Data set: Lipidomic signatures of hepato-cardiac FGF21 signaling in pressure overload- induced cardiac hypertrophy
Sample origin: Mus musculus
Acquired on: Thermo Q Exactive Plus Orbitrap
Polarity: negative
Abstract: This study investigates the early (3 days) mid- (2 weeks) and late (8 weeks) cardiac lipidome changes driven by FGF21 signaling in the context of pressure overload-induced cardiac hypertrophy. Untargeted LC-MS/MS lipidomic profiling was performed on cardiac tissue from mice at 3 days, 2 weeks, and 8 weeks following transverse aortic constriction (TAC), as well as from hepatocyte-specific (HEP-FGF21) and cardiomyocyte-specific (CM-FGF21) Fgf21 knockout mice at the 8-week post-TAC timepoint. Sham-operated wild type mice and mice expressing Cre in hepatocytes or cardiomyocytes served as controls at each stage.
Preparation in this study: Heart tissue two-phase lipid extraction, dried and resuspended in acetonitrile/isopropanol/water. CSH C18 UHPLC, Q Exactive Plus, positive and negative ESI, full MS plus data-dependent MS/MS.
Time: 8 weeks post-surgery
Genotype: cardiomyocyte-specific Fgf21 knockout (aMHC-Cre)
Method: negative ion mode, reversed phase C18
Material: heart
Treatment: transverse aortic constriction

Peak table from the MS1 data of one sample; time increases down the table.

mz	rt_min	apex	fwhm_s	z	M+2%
199.8042	14.33	9.8e4	25	-	-
714.6249	14.33	9.6e4	6	-	-
713.6208	14.33	9.5e4	7	-	-
469.0296	14.33	8.7e4	140	-	-
197.9056	14.33	8.4e4	34	-	-
222.8737	14.33	8.2e4	15	-	-
224.8706	14.33	7.9e4	9	-	-
319.0024	14.33	7.7e4	45	-	-
152.9101	14.33	7.0e4	17	-	-
857.6765	14.33	6.2e4	25	-	-
236.8415	14.33	6.1e4	10	-	-
410.1626	14.33	6.0e4	23	-	-
331.0029	14.33	5.9e4	13	-	-
706.6363	14.35	2.4e5	4	1	-
1054.7863	14.35	2.2e5	6	1	-
1035.7649	14.35	1.5e5	6	1	-
387.0268	14.35	1.0e5	84	-	-
501.0364	14.35	8.5e4	20	-	-
423.0082	14.35	8.3e4	281	-	-
200.8504	14.35	7.9e4	43	-	-
675.0474	14.35	7.0e4	82	-	-
519.0270	14.38	7.3e4	157	-	-
186.8870	14.44	2.3e5	83	-	-
887.7237	14.44	1.6e5	7	1	-
890.6868	14.44	1.3e5	8	1	-
289.0118	14.44	8.0e4	106	-	-
247.8237	14.44	7.6e4	45	-	-
356.9995	14.44	7.6e4	118	-	-
206.9417	14.45	3.6e5	22	-	-
336.8563	14.45	3.0e5	55	-	-
222.8776	14.45	2.7e5	87	-	-
176.8583	14.45	1.6e5	4	-	-
1004.7704	14.45	1.4e5	5	1	-
916.7028	14.45	1.2e5	9	-	-
779.5992	14.47	2.7e5	5	1	-
208.8484	14.47	9.8e4	16	-	-
421.0121	14.47	6.6e4	49	-	-
210.8478	14.48	1.5e5	6	-	-
338.8581	14.48	1.4e5	43	-	-
180.9724	14.48	6.6e4	16	-	-
334.8556	14.49	2.2e5	55	-	-
917.7063	14.49	7.6e4	11	-	-
232.9295	14.49	7.1e4	83	-	-
184.8887	14.51	3.6e5	86	-	-
199.8502	14.51	2.9e5	9	-	-
236.9299	14.52	2.0e5	85	-	-
1012.8758	14.52	6.3e4	8	-	-
203.9402	14.53	3.3e5	85	-	-
828.6499	14.53	2.6e5	5	1	-
200.9392	14.55	3.0e5	84	-	-
233.9303	14.55	1.5e5	68	-	-
230.9312	14.55	1.1e5	59	-	-
826.5124	14.55	1.0e5	3	-	-
176.8865	14.55	1.0e5	79	-	-
238.9320	14.55	9.1e4	96	-	-
177.8879	14.55	7.2e4	44	-	-
320.9982	14.55	5.8e4	19	-	-
1012.7750	14.56	1.7e5	6	1	-
178.8873	14.56	1.5e5	74	-	-
1038.7913	14.56	8.2e4	4	-	-
196.8781	14.57	6.2e4	42	-	-
391.0025	14.59	7.0e4	35	-	-
541.0312	14.59	5.9e4	20	-	-
1493.9499	14.60	2.4e5	5	1	41
723.4981	14.60	9.7e4	38	-	-
843.5935	14.60	9.6e4	20	1	-
164.9957	14.60	6.8e4	54	-	-
435.0277	14.60	6.1e4	59	-	-
621.0384	14.61	6.8e4	73	-	-
1011.7652	14.61	6.1e4	6	-	-
383.0156	14.62	9.5e4	64	-	-
212.9973	14.62	8.9e4	27	-	-
839.6201	14.62	6.4e4	6	-	-
653.0452	14.62	6.4e4	48	-	-
771.4795	14.66	1.1e5	5	2	-
377.0049	14.66	6.3e4	5	-	-
445.0319	14.66	6.2e4	15	-	-
303.0074	14.66	6.1e4	12	-	-
176.8584	14.67	3.2e5	10	-	-
230.9882	14.67	7.0e4	23	-	-
206.9878	14.67	6.0e4	32	-	-
1056.8020	14.71	2.6e5	5	1	-
647.0535	14.71	7.6e4	18	-	-
582.5302	14.71	7.6e4	10	-	-
657.0569	14.71	7.2e4	26	-	-
230.9878	14.71	6.2e4	10	-	-
317.0056	14.71	6.0e4	17	-	-
549.0377	14.71	5.9e4	17	-	-
211.8493	14.72	4.0e5	8	-	-
214.8508	14.72	4.0e5	10	-	-
192.8554	14.72	3.9e5	5	-	-
179.8560	14.72	3.7e5	11	-	-
180.8550	14.72	3.5e5	11	-	-
208.8484	14.72	3.5e5	8	-	-
201.8791	14.72	3.4e5	6	-	-
209.8798	14.72	3.2e5	5	-	-
214.8458	14.72	3.1e5	8	-	-
219.8748	14.72	3.0e5	5	-	-
150.8883	14.72	2.8e5	12	-	-
795.6263	14.72	2.8e5	5	-	-
203.8774	14.72	2.7e5	5	-	-
197.8513	14.72	2.6e5	5	-	-
170.8321	14.72	2.6e5	5	-	-
206.8784	14.72	2.5e5	6	-	-
184.8577	14.72	2.5e5	8	-	-
212.8451	14.72	2.3e5	8	-	-
181.8562	14.72	2.3e5	9	-	-
163.8391	14.72	2.3e5	5	-	-
696.6519	14.72	2.2e5	5	-	-
211.8463	14.72	2.2e5	7	-	-
165.8362	14.72	2.1e5	4	-	-
195.8544	14.72	2.0e5	5	-	-
173.8813	14.72	1.9e5	4	-	-
197.8071	14.72	1.7e5	5	-	-
178.8554	14.72	1.7e5	11	-	-
153.8673	14.72	1.6e5	5	-	-
216.8479	14.72	1.6e5	8	-	-
195.8100	14.72	1.5e5	5	-	-
249.8919	14.72	1.5e5	5	-	-
410.1626	14.72	1.2e5	5	-	-
236.8685	14.72	1.2e5	7	-	-
234.8197	14.72	1.2e5	7	-	-
246.9998	14.72	1.1e5	376	-	-
239.8681	14.72	1.1e5	9	-	-
210.8455	14.72	1.1e5	9	-	-
218.8773	14.72	1.1e5	9	-	-
237.8675	14.72	9.9e4	5	-	-
152.8854	14.72	9.8e4	13	-	-
233.8695	14.72	8.7e4	5	-	-
199.8042	14.72	7.0e4	5	-	-
1419.9340	14.72	6.6e4	6	-	-
187.0966	14.72	5.9e4	13	-	-
451.0028	14.72	5.8e4	20	-	-
213.8464	14.76	9.5e4	11	-	-
421.0123	14.77	8.3e4	147	-	-
397.0111	14.77	6.9e4	11	-	-
453.0185	14.77	6.9e4	134	-	-
623.0347	14.77	6.3e4	56	-	-
335.0140	14.77	6.1e4	71	-	-
205.0975	14.77	5.8e4	32	-	-
1469.9500	14.78	2.2e5	6	1	-
295.0013	14.78	6.7e4	23	-	-
431.0163	14.80	8.6e4	157	-	-
481.0131	14.80	7.8e4	159	-	-
212.9972	14.80	7.0e4	9	-	-
495.0289	14.81	8.6e4	66	-	-
746.6157	14.83	2.1e5	6	1	-
474.2864	14.84	6.5e4	6	-	-
399.0270	14.84	6.3e4	29	-	-
367.0041	14.85	8.1e4	81	-	-
445.0121	14.85	6.1e4	6	-	-
191.0817	14.86	7.6e4	21	-	-
317.0068	14.86	7.4e4	11	-	-
212.9972	14.87	7.4e4	4	-	-
205.0086	14.87	6.2e4	31	-	-
567.0286	14.87	6.1e4	76	-	-
491.0539	14.87	6.0e4	5	-	-
1032.8017	14.87	6.0e4	3	-	-
667.0430	14.87	5.9e4	5	-	-
230.9881	14.88	7.0e4	6	-	-
176.8582	14.89	2.1e5	5	-	-
859.5886	14.90	2.0e5	13	1	-
211.8462	14.90	9.1e4	7	-	-
245.0042	14.90	7.9e4	112	-	-
449.0234	14.92	6.8e4	19	-	-
425.1104	14.92	6.3e4	50	-	-
603.0480	14.92	6.0e4	21	-	-
245.8947	14.93	1.9e5	5	-	-
161.9124	14.93	7.6e4	6	-	-
615.0466	14.93	7.4e4	156	-	-
206.8784	14.93	7.0e4	6	-	-
213.8464	14.93	6.1e4	6	-	-
182.8606	14.94	3.5e5	7	-	-
176.8583	14.94	2.7e5	4	-	-
211.8493	14.94	1.8e5	8	-	-
180.8550	14.94	1.7e5	7	-	-
181.8562	14.94	1.4e5	6	-	-
1395.9337	14.94	1.3e5	4	1	-
184.8577	14.94	1.2e5	7	-	-
212.8451	14.94	1.1e5	6	-	-
485.0248	14.94	7.9e4	96	-	-
333.8566	14.94	7.5e4	7	-	-
264.9909	14.94	6.8e4	132	-	-
597.0559	14.94	6.5e4	68	-	-
216.8479	14.94	6.5e4	6	-	-
523.0401	14.94	6.3e4	9	-	-
279.0064	14.94	6.0e4	18	-	-
417.0009	14.94	6.0e4	15	-	-
158.8919	14.95	2.6e5	8	-	-
214.8508	14.95	1.9e5	7	-	-
207.8778	14.95	1.7e5	6	-	-
843.5936	14.95	8.7e4	15	1	-
1040.8073	14.95	7.3e4	3	1	-
569.0246	14.95	7.0e4	71	-	-
301.0118	14.95	6.7e4	26	-	-
395.0154	14.95	6.4e4	41	-	-
238.9321	14.95	6.4e4	13	-	-
230.9876	14.95	6.2e4	5	-	-
565.0124	14.95	6.0e4	16	-	-
611.0345	14.97	8.9e4	44	-	-
537.0182	14.97	5.8e4	36	-	-
212.9972	14.98	6.9e4	9	-	-
433.0485	14.98	6.0e4	13	-	-
661.0324	14.99	6.3e4	32	-	-
308.9981	14.99	6.2e4	31	-	-
691.0422	14.99	5.9e4	56	-	-
477.0381	15.01	6.9e4	40	-	-
619.0421	15.01	6.4e4	40	-	-
729.6162	15.02	3.2e5	12	1	14
1469.9474	15.02	2.4e5	7	1	-
725.6423	15.02	2.2e5	12	1	-
473.2828	15.02	1.9e5	11	1	-
1027.8673	15.02	8.7e4	7	-	-
709.6476	15.02	7.8e4	14	-	-
610.5618	15.02	6.3e4	30	-	-
230.9875	15.02	6.1e4	5	-	-
633.0583	15.02	5.9e4	16	-	-
399.0104	15.02	7.1e4	78	-	-
722.6676	15.04	1.2e5	4	1	-
509.0443	15.04	8.0e4	92	-	-
633.0377	15.04	6.0e4	49	-	-
577.0322	15.08	7.6e4	270	-	-
445.0320	15.08	7.4e4	25	-	-
176.8575	15.09	1.2e5	14	-	-
748.4872	15.09	1.1e5	4	2	-
573.0376	15.09	6.2e4	8	-	-
655.0611	15.09	6.1e4	32	-	-
449.0069	15.10	7.6e4	27	-	-
230.9879	15.10	7.3e4	7	-	-
557.0257	15.10	6.5e4	76	-	-
295.0014	15.10	6.2e4	35	-	-
559.0216	15.10	6.0e4	30	-	-
385.0116	15.10	5.8e4	12	-	-
555.0293	15.11	6.3e4	40	-	-
615.0300	15.11	5.8e4	13	-	-
303.0075	15.13	6.2e4	26	-	-
595.0230	15.14	7.2e4	48	-	-
317.0066	15.14	7.0e4	14	-	-
551.0337	15.15	8.3e4	128	-	-
1435.9662	15.15	6.9e4	4	-	-
367.0205	15.15	6.7e4	78	-	-
589.0321	15.15	6.2e4	22	-	-
332.9985	15.15	5.9e4	15	-	-
427.0414	15.15	5.8e4	21	-	-
641.0451	15.16	6.1e4	88	-	-
293.1798	15.17	1.5e5	63	-	-
279.0065	15.17	7.0e4	63	-	-
248.9956	15.17	6.4e4	49	-	-
158.8919	15.18	2.8e5	14	-	-
381.0202	15.18	1.0e5	15	-	-
176.8866	15.18	9.3e4	10	-	-
515.0151	15.18	7.0e4	140	-	-
162.8872	15.18	6.7e4	14	-	-
172.8887	15.18	6.5e4	12	-	-
839.6200	15.18	6.4e4	16	-	-
525.0563	15.18	6.4e4	46	-	-
332.8560	15.18	5.9e4	9	-	-
355.0203	15.20	1.3e5	317	-	-
860.5914	15.21	1.3e5	18	-	-
258.9009	15.21	6.2e4	11	-	-
244.8971	15.22	1.8e5	5	-	-
204.8782	15.22	1.3e5	7	-	-
206.8784	15.22	8.6e4	8	-	-
198.9035	15.22	8.2e4	3	-	-
335.8568	15.22	7.3e4	12	-	-
238.9321	15.22	7.3e4	20	-	-
213.8464	15.22	6.7e4	8	-	-
209.8491	15.23	3.6e5	9	-	-
210.8480	15.23	3.5e5	9	-	-
205.8771	15.23	1.3e5	8	-	-
184.8577	15.23	1.2e5	9	-	-
1397.9495	15.23	7.7e4	5	1	-
217.8777	15.23	7.3e4	4	-	-
631.0420	15.23	6.7e4	60	-	-
203.8775	15.23	6.7e4	8	-	-
235.9306	15.23	6.6e4	5	-	-
338.8581	15.23	5.9e4	12	-	-
515.0521	15.25	6.5e4	69	-	-
435.0277	15.26	6.0e4	35	-	-
623.0543	15.26	5.9e4	110	-	-
591.0284	15.26	5.9e4	20	-	-
1423.9664	15.27	2.3e5	7	1	51
212.9974	15.27	8.8e4	73	-	-
262.9951	15.27	8.6e4	231	-	-
389.0062	15.27	7.5e4	299	-	-
605.0268	15.27	6.9e4	14	-	-
539.0349	15.27	6.8e4	64	-	-
571.0413	15.27	6.3e4	100	-	-
687.0483	15.27	6.2e4	7	-	-
589.0319	15.27	6.2e4	34	-	-
581.0443	15.27	6.1e4	43	-	-
230.9880	15.28	9.9e4	5	-	-
609.0387	15.28	8.0e4	183	-	-
349.0136	15.28	7.8e4	84	-	-
513.0193	15.28	7.4e4	76	-	-
395.0355	15.28	5.9e4	14	-	-
493.0501	15.28	5.9e4	23	-	-
647.0536	15.29	6.1e4	34	-	-
597.0190	15.29	6.0e4	74	-	-
667.0607	15.29	6.0e4	8	-	-
724.4878	15.30	1.7e5	7	2	-
1471.9637	15.30	1.7e5	6	1	-
230.9878	15.30	6.3e4	6	-	-
369.0361	15.33	8.2e4	77	-	-
445.0322	15.33	6.5e4	77	-	-
703.0421	15.33	5.9e4	7	-	-
210.8478	15.34	2.2e5	3	-	-
447.0277	15.34	9.9e4	38	-	-
220.9838	15.35	8.1e4	16	-	-
397.2274	15.35	7.7e4	80	-	-
317.0070	15.35	6.3e4	7	-	-
675.0475	15.36	6.8e4	51	-	-
230.9878	15.36	6.6e4	9	-	-
659.0360	15.36	6.4e4	24	-	-
401.0427	15.36	6.3e4	30	-	-
353.0047	15.36	6.3e4	63	-	-
573.0574	15.36	6.2e4	13	-	-
605.0270	15.36	6.2e4	3	-	-
459.0280	15.36	6.0e4	18	-	-
627.0294	15.36	5.8e4	63	-	-
487.0207	15.37	7.9e4	225	-	-
152.8854	15.40	8.8e4	25	-	-
535.0223	15.40	5.8e4	22	-	-
176.8584	15.41	3.8e5	12	-	-
208.8484	15.43	2.0e5	10	-	-
609.5581	15.45	1.7e5	6	1	-
581.5270	15.45	1.6e5	7	1	-
165.8362	15.45	8.5e4	5	-	-
709.6477	15.45	7.2e4	18	-	-
217.0977	15.45	6.2e4	13	-	-
230.9878	15.47	5.9e4	8	-	-
158.8919	15.49	2.5e5	26	-	-
232.9296	15.49	6.6e4	17	-	-
199.8503	15.50	1.3e5	11	-	-
218.8772	15.50	1.0e5	8	-	-
162.8873	15.50	7.5e4	7	-	-
177.8879	15.52	6.9e4	6	-	-
235.9306	15.52	6.7e4	21	-	-
299.1492	15.53	6.2e4	60	-	-
193.9259	15.54	6.2e4	31	-	-
317.0061	15.55	6.2e4	47	-	-
547.0587	15.56	6.2e4	69	-	-
1425.9820	15.57	1.6e5	6	1	50
507.0284	15.57	6.5e4	62	-	-
347.0139	15.57	6.0e4	10	-	-
517.0312	15.58	6.5e4	99	-	-
725.0454	15.58	6.1e4	14	-	-
418.9968	15.58	5.9e4	7	-	-
593.0439	15.59	8.8e4	43	-	-
643.0413	15.59	7.4e4	126	-	-
657.0573	15.59	6.8e4	113	-	-
605.0441	15.59	6.1e4	29	-	-
206.9879	15.59	6.0e4	28	-	-
403.0216	15.60	7.9e4	255	-	-
565.0491	15.60	7.1e4	162	-	-
1478.0126	15.61	3.9e5	7	1	40
483.0458	15.61	6.3e4	47	-	-
268.9858	15.61	6.0e4	39	-	-
229.0090	15.62	9.1e4	122	-	-
335.0142	15.62	6.5e4	46	-	-
220.1086	15.62	5.9e4	14	-	-
509.0246	15.63	6.1e4	116	-	-
549.0379	15.63	6.1e4	41	-	-
399.0105	15.64	6.6e4	7	-	-
334.8557	15.65	1.5e5	58	-	-
199.8499	15.65	1.3e5	4	-	-
397.0311	15.67	8.2e4	301	-	-
499.0410	15.67	5.9e4	6	-	-
214.8508	15.68	3.2e5	18	-	-
214.8458	15.68	2.6e5	27	-	-
211.8463	15.68	1.9e5	17	-	-
213.8464	15.68	1.3e5	18	-	-
547.0217	15.68	8.5e4	349	-	-
237.8675	15.68	7.7e4	10	-	-
194.8526	15.68	6.6e4	10	-	-
176.8584	15.70	3.9e5	12	-	-
163.8392	15.70	1.5e5	9	-	-
236.8686	15.71	7.7e4	10	-	-
223.1084	15.71	6.5e4	32	-	-
974.8200	15.73	9.1e4	3	-	-
221.0927	15.73	6.2e4	13	-	-
230.9877	15.75	5.9e4	10	-	-
217.0977	15.76	5.9e4	9	-	-
399.0105	15.79	6.9e4	22	-	-
385.0315	15.79	6.2e4	42	-	-
158.8919	15.81	2.8e5	10	-	-
200.9393	15.81	2.7e5	8	-	-
172.8887	15.81	7.7e4	192	-	-
235.9306	15.81	6.9e4	15	-	-
236.9300	15.82	1.6e5	16	-	-
248.8257	15.82	1.3e5	76	-	-
212.9102	15.82	6.7e4	93	-	-
209.0035	15.82	6.6e4	70	-	-
232.9296	15.82	6.6e4	12	-	-
435.0278	15.82	6.3e4	31	-	-
293.1798	15.83	1.5e5	29	-	-
230.9313	15.83	1.1e5	9	-	-
221.8783	15.83	1.1e5	13	-	-
1427.9976	15.83	8.3e4	8	1	59
843.5939	15.83	5.8e4	10	-	-
